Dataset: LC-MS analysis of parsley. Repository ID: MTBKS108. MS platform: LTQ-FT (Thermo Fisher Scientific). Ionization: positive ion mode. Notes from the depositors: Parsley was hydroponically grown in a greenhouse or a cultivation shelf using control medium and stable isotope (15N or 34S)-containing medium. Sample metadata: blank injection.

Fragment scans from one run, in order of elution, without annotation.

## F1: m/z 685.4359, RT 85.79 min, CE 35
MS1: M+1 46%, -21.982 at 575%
# Abundant
666.797 / 667.467
# Less abundant
257.307 / 411.382 / 430.110 / 495.468 / 525.055 / 555.476 / 557.065 / 575.676 / 607.656 / 625.383 / 627.750 / 630.130 / 639.229 / 649.468 / 669.085 / 676.472

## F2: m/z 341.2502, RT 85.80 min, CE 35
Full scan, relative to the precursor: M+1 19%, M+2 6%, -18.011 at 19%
# Abundant
323.267
# Low abundance
107.002 / 109.147 / 121.106 / 135.060 / 143.014 / 149.091 / 157.097 / 163.107 / 173.093 / 183.022 / 231.193 / 245.160 / 247.225 / 259.105 / 295.273 / 299.274 / 305.263

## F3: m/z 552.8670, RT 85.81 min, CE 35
# Abundant
496.258
# Less abundant
440.030 / 493.270 / 507.593 / 516.338 / 534.370 / 535.285 / 543.465
# Low abundance
283.265 / 321.352 / 337.235 / 407.436 / 411.269 / 423.236 / 497.294 / 510.762 / 535.901 / 544.363

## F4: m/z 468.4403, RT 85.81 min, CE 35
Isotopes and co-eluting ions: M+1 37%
# Abundant
368.404
# Less abundant
311.337 / 328.322 / 369.373
# Low abundance
329.393 / 412.360 / 413.411 / 427.952 / 450.711 / 451.522

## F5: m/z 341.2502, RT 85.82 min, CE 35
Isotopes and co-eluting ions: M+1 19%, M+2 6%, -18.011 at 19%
# Abundant
325.289
# Low abundance
109.099 / 111.094 / 123.000 / 135.069 / 149.120 / 159.097 / 163.113 / 172.939 / 174.080 / 175.118 / 231.127 / 247.208 / 248.194 / 273.291 / 307.262 / 315.383 / 334.152

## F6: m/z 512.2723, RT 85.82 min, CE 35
# Abundant
493.366 / 494.308
# Less abundant
242.045 / 289.020 / 325.252 / 333.329 / 352.329 / 424.373 / 427.459 / 444.486 / 447.431 / 451.272 / 452.694 / 495.300 / 503.661
# Low abundance
181.178 / 294.366 / 357.144

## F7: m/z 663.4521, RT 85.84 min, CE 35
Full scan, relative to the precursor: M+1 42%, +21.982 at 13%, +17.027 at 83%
# Abundant
607.378 / 608.408
# Less abundant
551.325 / 552.356
# Low abundance
495.395 / 496.465 / 645.605

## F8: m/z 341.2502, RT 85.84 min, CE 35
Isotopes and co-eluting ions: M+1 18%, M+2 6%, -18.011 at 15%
# Abundant
323.266
# Less abundant
247.288
# Low abundance
106.982 / 109.057 / 120.983 / 135.108 / 143.010 / 149.092 / 157.047 / 169.087 / 173.058 / 187.119 / 231.074 / 245.230 / 259.194 / 295.302 / 299.249 / 305.248

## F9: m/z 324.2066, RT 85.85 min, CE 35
# Abundant
268.164
# Low abundance
212.055 / 306.211

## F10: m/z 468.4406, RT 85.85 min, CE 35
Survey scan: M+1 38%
# Abundant
368.370
# Less abundant
311.314 / 328.325 / 369.415
# Low abundance
312.309 / 329.371 / 394.461 / 412.232 / 451.391

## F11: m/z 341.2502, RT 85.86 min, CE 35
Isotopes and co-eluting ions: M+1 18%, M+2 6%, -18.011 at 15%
# Abundant
325.337
# Less abundant
324.249
# Low abundance
109.027 / 123.076 / 134.966 / 149.165 / 151.139 / 171.000 / 173.072 / 185.106 / 273.334 / 296.938 / 301.339 / 314.326 / 315.383 / 334.202

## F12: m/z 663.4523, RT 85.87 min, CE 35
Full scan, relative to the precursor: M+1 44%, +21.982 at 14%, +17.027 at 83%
# Abundant
607.391 / 608.411
# Less abundant
551.299 / 552.361
# Low abundance
495.366 / 496.482 / 645.644

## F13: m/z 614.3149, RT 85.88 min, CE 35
# Abundant
595.413 / 596.331
# Less abundant
298.129 / 333.362 / 342.244 / 437.820 / 439.464 / 463.424 / 483.246 / 492.011 / 553.199 / 555.041 / 556.387 / 567.636 / 568.545 / 573.137 / 579.221 / 597.063

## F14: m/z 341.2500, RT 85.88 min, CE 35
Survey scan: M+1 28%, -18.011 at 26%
# Abundant
325.350
# Less abundant
324.260
# Low abundance
109.040 / 111.056 / 123.133 / 135.050 / 137.170 / 151.098 / 163.115 / 207.198 / 232.109 / 233.165 / 249.309 / 273.181 / 301.279 / 302.010 / 307.295 / 334.665

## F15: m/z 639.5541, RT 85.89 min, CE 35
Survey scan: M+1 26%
# Abundant
621.411
# Less abundant
369.397 / 371.017 / 389.240 / 406.886 / 451.393 / 496.906 / 509.374 / 611.553
# Low abundance
295.328 / 387.135 / 388.240 / 501.389 / 525.500 / 585.996 / 595.472 / 603.163 / 622.443

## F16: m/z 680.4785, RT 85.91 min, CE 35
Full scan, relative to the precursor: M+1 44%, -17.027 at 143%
# Abundant
620.086 / 661.700 / 662.703
# Less abundant
309.213 / 429.227 / 457.339 / 470.737 / 488.964 / 547.467 / 554.282 / 618.605 / 635.366 / 636.004 / 643.727 / 644.716 / 656.678 / 663.587 / 671.013

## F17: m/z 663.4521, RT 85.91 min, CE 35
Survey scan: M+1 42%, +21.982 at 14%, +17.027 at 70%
# Abundant
607.364 / 608.404
# Less abundant
551.343 / 552.403
# Low abundance
495.435 / 496.452 / 646.186

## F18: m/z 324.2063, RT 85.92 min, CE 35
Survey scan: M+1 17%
# Abundant
268.152
# Low abundance
212.138 / 306.167

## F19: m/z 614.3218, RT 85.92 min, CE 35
# Abundant
595.556 / 596.517
# Less abundant
251.178 / 465.220 / 567.800 / 569.190 / 570.470 / 577.667 / 579.396 / 586.278 / 597.269
# Low abundance
187.147 / 423.116 / 425.463 / 484.269 / 525.451 / 552.619 / 558.257

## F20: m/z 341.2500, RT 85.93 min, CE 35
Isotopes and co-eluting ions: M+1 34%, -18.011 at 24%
# Abundant
323.218 / 324.304
# Low abundance
121.057 / 135.059 / 136.100 / 143.125 / 149.148 / 169.158 / 173.110 / 174.074 / 231.106 / 245.070 / 247.274 / 296.317 / 299.237 / 300.955 / 305.032 / 306.078

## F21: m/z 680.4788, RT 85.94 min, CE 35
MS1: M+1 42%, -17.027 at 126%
# Abundant
661.520 / 662.547
# Less abundant
291.299 / 395.841 / 406.036 / 447.385 / 478.332 / 557.697 / 600.332 / 617.893 / 625.172 / 634.362 / 635.280 / 636.416 / 643.332 / 649.607 / 657.085 / 663.299

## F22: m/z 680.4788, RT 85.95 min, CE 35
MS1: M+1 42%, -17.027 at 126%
# Abundant
663.322
# Less abundant
252.733 / 292.690 / 423.321 / 486.511 / 518.807 / 537.591 / 589.340 / 593.617 / 595.390 / 635.396 / 636.241 / 637.428 / 638.154 / 640.138 / 645.200 / 658.311 / 666.959

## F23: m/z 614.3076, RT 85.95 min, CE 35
# Abundant
311.377 / 565.610 / 567.660 / 595.669 / 596.609
# Less abundant
251.303 / 354.392 / 384.272 / 429.342 / 454.664 / 489.365 / 511.728 / 526.632 / 572.746 / 576.027 / 577.254 / 604.961 / 606.693

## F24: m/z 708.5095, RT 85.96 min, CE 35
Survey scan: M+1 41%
# Abundant
663.403 / 664.563
# Less abundant
607.313
# Low abundance
361.216 / 393.128 / 413.035 / 481.666 / 608.364 / 648.844 / 666.069 / 672.457 / 673.637 / 675.787 / 685.594 / 690.899 / 691.692 / 699.641 / 701.058

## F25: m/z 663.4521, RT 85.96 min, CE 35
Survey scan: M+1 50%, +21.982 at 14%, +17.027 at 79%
# Abundant
608.467 / 609.398
# Less abundant
551.510 / 552.335 / 553.341 / 607.863
# Low abundance
495.407 / 496.472 / 497.589 / 502.258 / 605.606 / 634.407 / 647.337

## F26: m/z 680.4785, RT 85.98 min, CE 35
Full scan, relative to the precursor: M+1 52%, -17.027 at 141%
# Abundant
662.517
# Less abundant
369.768 / 438.379 / 507.704 / 515.859 / 592.405 / 605.546 / 619.439 / 621.597 / 633.870 / 636.168 / 644.590 / 661.645 / 663.394 / 671.747
# Low abundance
322.143 / 427.076 / 575.391

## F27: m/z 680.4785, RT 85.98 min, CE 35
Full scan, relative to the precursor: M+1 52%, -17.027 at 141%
# Abundant
663.595
# Less abundant
435.264 / 548.746 / 615.650 / 625.460 / 636.937 / 652.297 / 662.748 / 665.722
# Low abundance
340.380 / 477.367 / 494.116 / 513.588 / 582.474 / 622.161 / 635.740 / 653.919 / 662.118

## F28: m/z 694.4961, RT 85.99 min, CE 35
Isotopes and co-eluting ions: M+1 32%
# Abundant
663.415
# Low abundance
607.462 / 676.493 / 677.474

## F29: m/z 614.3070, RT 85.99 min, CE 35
# Abundant
553.470 / 567.445 / 595.466 / 596.398 / 597.417
# Less abundant
208.989 / 295.364 / 321.295 / 369.148 / 447.399 / 452.922 / 493.254 / 551.275 / 572.423 / 573.223 / 578.034 / 585.493 / 606.737

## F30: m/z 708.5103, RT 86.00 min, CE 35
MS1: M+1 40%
# Abundant
663.427 / 664.508
# Less abundant
607.267
# Low abundance
363.330 / 391.309 / 503.474 / 608.409 / 644.201 / 647.508 / 648.941 / 665.450 / 671.079 / 672.927 / 674.005 / 691.229

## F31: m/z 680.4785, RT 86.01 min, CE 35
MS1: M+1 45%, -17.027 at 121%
# Abundant
662.792 / 663.520
# Less abundant
219.107 / 385.989 / 397.057 / 464.499 / 477.503 / 496.681 / 509.365 / 510.873 / 543.403 / 593.587 / 607.714 / 623.701 / 635.068 / 640.584 / 657.794 / 664.289

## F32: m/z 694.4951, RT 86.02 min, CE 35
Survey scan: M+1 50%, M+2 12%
# Abundant
663.415
# Low abundance
607.403 / 658.575 / 676.521

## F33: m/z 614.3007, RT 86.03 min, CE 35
# Abundant
595.419 / 596.211
# Less abundant
229.009 / 290.135 / 307.279 / 311.112 / 350.771 / 367.020 / 480.205 / 486.131 / 531.322 / 564.464 / 567.507 / 572.274 / 577.698 / 583.342 / 590.934 / 597.720

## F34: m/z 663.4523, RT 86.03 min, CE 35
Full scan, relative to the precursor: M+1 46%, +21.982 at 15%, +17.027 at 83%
# Abundant
608.438 / 609.449
# Less abundant
551.576 / 552.367 / 553.427 / 607.735 / 646.904
# Low abundance
279.319 / 463.425 / 495.250 / 496.353 / 497.592 / 521.081 / 523.331 / 619.115 / 619.762 / 647.667 / 648.319

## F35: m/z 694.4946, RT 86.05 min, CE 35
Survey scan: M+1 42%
# Abundant
663.372
# Low abundance
607.384 / 676.292

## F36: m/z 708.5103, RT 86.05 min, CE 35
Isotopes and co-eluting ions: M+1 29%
# Abundant
663.410
# Less abundant
607.507
# Low abundance
665.888 / 672.510 / 689.686 / 690.568 / 691.601 / 695.056

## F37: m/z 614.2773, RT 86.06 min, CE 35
# Abundant
556.139 / 567.484 / 569.276 / 582.118 / 595.451 / 596.334 / 597.027
# Less abundant
222.957 / 425.006 / 441.130 / 448.690 / 518.316 / 554.271 / 568.207 / 570.195 / 577.463 / 583.084 / 591.795

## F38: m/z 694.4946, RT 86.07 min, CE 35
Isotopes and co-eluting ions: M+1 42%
# Abundant
663.439 / 664.417
# Low abundance
607.371 / 608.264 / 649.576 / 676.697 / 677.661

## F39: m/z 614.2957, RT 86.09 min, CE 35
# Abundant
568.092 / 595.513 / 596.486
# Less abundant
211.072 / 296.935 / 353.060 / 362.718 / 375.340 / 423.215 / 483.209 / 539.444 / 556.976 / 568.878 / 571.561 / 577.332 / 591.608 / 602.715 / 604.992

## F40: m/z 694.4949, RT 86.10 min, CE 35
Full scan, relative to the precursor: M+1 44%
# Abundant
663.360 / 664.516
# Low abundance
607.294 / 608.524 / 634.098 / 649.272 / 659.028 / 677.031 / 677.753

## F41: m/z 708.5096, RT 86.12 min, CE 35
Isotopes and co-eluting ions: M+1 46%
# Abundant
663.479
# Less abundant
607.383
# Low abundance
672.220 / 689.817 / 690.890 / 691.857

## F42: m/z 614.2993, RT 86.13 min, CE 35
# Abundant
595.582 / 596.514
# Less abundant
283.141 / 301.351 / 311.149 / 351.435 / 433.829 / 457.520 / 483.195 / 497.235 / 517.990 / 539.231 / 553.648 / 567.633 / 575.050 / 579.469 / 581.403 / 599.256

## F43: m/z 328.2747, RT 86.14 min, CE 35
# Abundant
310.296
# Less abundant
309.332
# Low abundance
108.983 / 111.145 / 128.919 / 142.970 / 155.119 / 169.021 / 213.055 / 214.044 / 227.056 / 228.223 / 249.231 / 250.273 / 282.272 / 291.272 / 292.170 / 300.328

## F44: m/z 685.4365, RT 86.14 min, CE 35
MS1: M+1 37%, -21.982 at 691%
# Abundant
667.505
# Less abundant
327.076 / 407.142 / 409.785 / 428.855 / 464.869 / 523.440 / 533.102 / 597.722 / 600.220 / 625.746 / 639.803 / 641.385 / 644.671 / 654.224 / 657.158 / 660.231 / 666.520

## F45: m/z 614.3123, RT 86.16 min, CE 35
# Abundant
311.294 / 595.425 / 596.489
# Less abundant
229.212 / 427.452 / 437.987 / 475.298 / 509.827 / 525.568 / 540.360 / 567.430 / 568.320 / 571.242 / 577.292 / 591.764 / 597.227 / 601.514 / 604.978

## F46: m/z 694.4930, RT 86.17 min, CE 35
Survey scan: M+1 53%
# Abundant
664.502
# Less abundant
663.389
# Low abundance
607.276 / 608.448 / 658.763 / 676.898 / 677.586

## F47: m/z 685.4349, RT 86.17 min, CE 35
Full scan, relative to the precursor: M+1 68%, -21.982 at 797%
# Abundant
667.008 / 667.763
# Less abundant
277.208 / 314.873 / 352.381 / 449.259 / 477.121 / 545.156 / 567.381 / 571.618 / 585.676 / 612.827 / 625.831 / 639.719 / 643.675 / 649.741 / 650.755 / 658.177

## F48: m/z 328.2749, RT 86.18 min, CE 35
# Abundant
310.264
# Less abundant
309.234
# Low abundance
110.980 / 128.970 / 143.086 / 144.010 / 155.023 / 169.073 / 183.026 / 212.978 / 214.074 / 227.221 / 228.110 / 249.150 / 250.216 / 281.221 / 282.290 / 319.079

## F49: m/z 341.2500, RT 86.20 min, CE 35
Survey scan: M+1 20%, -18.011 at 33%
# Abundant
323.264
# Low abundance
107.114 / 109.056 / 121.075 / 133.115 / 135.070 / 142.990 / 149.127 / 157.133 / 173.117 / 183.168 / 187.220 / 215.009 / 245.171 / 247.286 / 259.194 / 299.228 / 305.327

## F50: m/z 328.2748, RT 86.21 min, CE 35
# Abundant
310.264
# Low abundance
96.878 / 129.012 / 129.957 / 143.073 / 144.080 / 157.806 / 213.182 / 214.157 / 228.173 / 249.045 / 250.276 / 282.282 / 286.699 / 291.169 / 292.319 / 296.955 / 299.237

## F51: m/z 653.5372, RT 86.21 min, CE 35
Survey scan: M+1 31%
# Abundant
635.644
# Less abundant
634.926
# Low abundance
323.383 / 383.374 / 385.176 / 389.286 / 401.230 / 403.400 / 405.136 / 439.437 / 443.480 / 451.462 / 466.891 / 480.984 / 525.440 / 611.695 / 625.793 / 644.360

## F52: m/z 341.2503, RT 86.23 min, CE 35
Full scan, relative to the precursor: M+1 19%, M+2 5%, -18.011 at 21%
# Abundant
323.255
# Low abundance
107.093 / 109.087 / 121.063 / 135.059 / 143.057 / 147.113 / 149.087 / 157.057 / 173.125 / 183.165 / 187.095 / 231.210 / 245.257 / 247.233 / 259.259 / 299.322 / 305.324

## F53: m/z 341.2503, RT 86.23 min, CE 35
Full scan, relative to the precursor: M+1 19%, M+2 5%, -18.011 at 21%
# Abundant
325.278
# Low abundance
108.987 / 110.876 / 121.001 / 123.126 / 151.025 / 158.968 / 174.862 / 178.993 / 185.095 / 241.027 / 249.290 / 273.129 / 307.302 / 314.331

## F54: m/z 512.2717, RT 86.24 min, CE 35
# Abundant
494.427
# Less abundant
293.119 / 325.049 / 337.191 / 442.464 / 449.431 / 452.518 / 466.435 / 468.539 / 475.953 / 489.111 / 489.981 / 493.394 / 495.426 / 503.296
# Low abundance
366.234 / 375.153 / 484.029

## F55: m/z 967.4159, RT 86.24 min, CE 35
# Abundant
949.041
# Less abundant
502.968 / 626.360 / 636.090 / 737.997 / 770.146 / 789.752 / 852.831 / 873.620 / 875.111 / 889.446 / 913.368 / 920.634 / 921.822 / 932.846 / 934.948 / 935.797 / 949.794

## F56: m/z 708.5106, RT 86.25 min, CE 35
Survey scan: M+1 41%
# Abundant
663.383 / 664.542
# Less abundant
607.508
# Low abundance
606.845 / 608.436 / 673.795 / 677.522 / 691.400 / 692.588

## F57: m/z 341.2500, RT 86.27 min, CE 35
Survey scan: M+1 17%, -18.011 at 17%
# Abundant
323.255
# Low abundance
106.989 / 108.951 / 121.096 / 135.080 / 143.028 / 149.060 / 157.044 / 165.057 / 173.044 / 182.935 / 187.078 / 231.174 / 245.184 / 259.255 / 295.153 / 299.275 / 305.182

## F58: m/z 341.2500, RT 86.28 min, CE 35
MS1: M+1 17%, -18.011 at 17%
# Abundant
325.295
# Low abundance
109.104 / 131.121 / 134.975 / 137.150 / 161.212 / 174.995 / 213.164 / 246.283 / 247.262 / 249.205 / 297.268 / 301.315 / 307.283 / 314.361

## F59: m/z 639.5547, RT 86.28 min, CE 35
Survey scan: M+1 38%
# Abundant
389.220 / 621.467
# Less abundant
369.269 / 386.941 / 407.066 / 422.824 / 553.625 / 611.552 / 620.599
# Low abundance
317.269 / 327.349 / 377.242 / 388.196 / 539.616 / 567.359 / 595.194 / 622.792 / 626.105

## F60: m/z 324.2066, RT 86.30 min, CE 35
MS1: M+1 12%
# Abundant
268.167
# Low abundance
212.049 / 306.258

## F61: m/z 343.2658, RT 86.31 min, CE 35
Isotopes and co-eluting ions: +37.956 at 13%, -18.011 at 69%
# Abundant
325.266
# Less abundant
324.354
# Low abundance
108.970 / 121.088 / 123.087 / 135.080 / 137.100 / 174.957 / 247.229 / 249.260 / 255.230 / 261.210 / 297.237 / 300.066 / 301.300 / 307.316 / 313.857 / 333.996

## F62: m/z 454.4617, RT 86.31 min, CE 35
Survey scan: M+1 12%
# Abundant
202.121
# Less abundant
184.210 / 408.156 / 436.284 / 437.258
# Low abundance
185.132 / 200.185 / 203.175 / 284.279 / 308.939 / 321.352 / 397.437 / 413.501 / 418.042 / 419.371 / 423.068 / 438.748 / 445.234

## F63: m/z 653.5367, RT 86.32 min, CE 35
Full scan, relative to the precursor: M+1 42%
# Abundant
635.648
# Less abundant
634.900
# Low abundance
265.133 / 329.335 / 385.389 / 389.192 / 403.458 / 406.877 / 423.778 / 599.870 / 607.133 / 609.624 / 612.304 / 621.307 / 623.484 / 625.679 / 637.878 / 645.622

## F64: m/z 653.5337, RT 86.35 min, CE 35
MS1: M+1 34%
# Abundant
635.705
# Less abundant
635.042
# Low abundance
265.303 / 361.432 / 367.057 / 373.414 / 385.200 / 389.480 / 397.477 / 401.260 / 403.240 / 409.015 / 537.374 / 599.437 / 607.012 / 611.957 / 617.144 / 618.286

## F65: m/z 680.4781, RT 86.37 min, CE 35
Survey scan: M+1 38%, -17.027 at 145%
# Abundant
661.615 / 662.538 / 663.578
# Less abundant
309.384 / 402.904 / 419.880 / 499.903 / 551.414 / 608.155 / 619.539 / 621.509 / 629.501 / 631.612 / 634.324 / 641.395 / 644.149 / 645.395 / 652.199

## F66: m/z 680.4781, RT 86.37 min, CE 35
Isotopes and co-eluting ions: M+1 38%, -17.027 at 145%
# Abundant
663.561
# Less abundant
549.803 / 595.448 / 621.242 / 623.362 / 638.019 / 644.585 / 645.361 / 662.616
# Low abundance
452.998 / 458.960 / 481.080 / 553.695 / 567.326 / 577.322 / 589.291 / 654.502 / 664.260

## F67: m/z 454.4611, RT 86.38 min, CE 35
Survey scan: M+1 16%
# Abundant
202.167
# Less abundant
184.192 / 203.150 / 408.337 / 436.254 / 437.225
# Low abundance
180.042 / 241.236 / 271.151 / 356.323 / 359.322 / 396.685 / 409.504 / 413.261 / 423.064 / 431.922 / 445.045 / 449.193

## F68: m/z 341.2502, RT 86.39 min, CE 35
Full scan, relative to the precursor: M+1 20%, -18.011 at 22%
# Abundant
323.279 / 324.302
# Less abundant
314.303
# Low abundance
120.995 / 122.076 / 135.167 / 136.073 / 143.115 / 157.050 / 173.058 / 182.864 / 211.089 / 247.285 / 259.158 / 299.185 / 300.374 / 301.085 / 305.168

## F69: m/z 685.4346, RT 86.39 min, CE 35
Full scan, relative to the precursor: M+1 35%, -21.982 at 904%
# Abundant
651.661 / 667.724 / 668.699
# Less abundant
251.264 / 277.148 / 368.319 / 387.114 / 396.307 / 482.375 / 497.380 / 525.435 / 533.812 / 592.634 / 642.608 / 656.375 / 662.956 / 672.475 / 674.091

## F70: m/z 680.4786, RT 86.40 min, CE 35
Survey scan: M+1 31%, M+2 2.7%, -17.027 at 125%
# Abundant
662.581
# Less abundant
363.419 / 371.154 / 414.207 / 510.449 / 584.211 / 619.528 / 620.537 / 621.460 / 623.622 / 634.321 / 639.493 / 643.750 / 647.464 / 649.007 / 657.920 / 661.473 / 663.454

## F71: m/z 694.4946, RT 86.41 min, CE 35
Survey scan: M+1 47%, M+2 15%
# Abundant
663.403
# Low abundance
607.329 / 676.073

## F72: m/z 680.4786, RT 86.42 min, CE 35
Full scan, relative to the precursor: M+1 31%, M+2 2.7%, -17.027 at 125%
# Abundant
662.841
# Less abundant
312.207 / 411.012 / 458.121 / 623.155 / 657.689 / 663.708 / 672.340
# Low abundance
319.289 / 391.353 / 427.139 / 509.294 / 523.283 / 569.685 / 573.316 / 593.765 / 619.064 / 654.504

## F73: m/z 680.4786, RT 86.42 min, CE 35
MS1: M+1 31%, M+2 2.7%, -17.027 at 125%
# Abundant
636.339 / 663.406 / 664.197 / 665.469
# Less abundant
282.206 / 396.473 / 484.185 / 520.422 / 555.675 / 558.100 / 604.084 / 618.294 / 620.225 / 622.631 / 624.499 / 646.738 / 664.854 / 666.922

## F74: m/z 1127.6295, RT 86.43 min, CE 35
# Abundant
628.762 / 1047.292 / 1056.050 / 1060.003
# Less abundant
465.333 / 653.702 / 797.605 / 912.620 / 1011.175 / 1094.646 / 1108.585
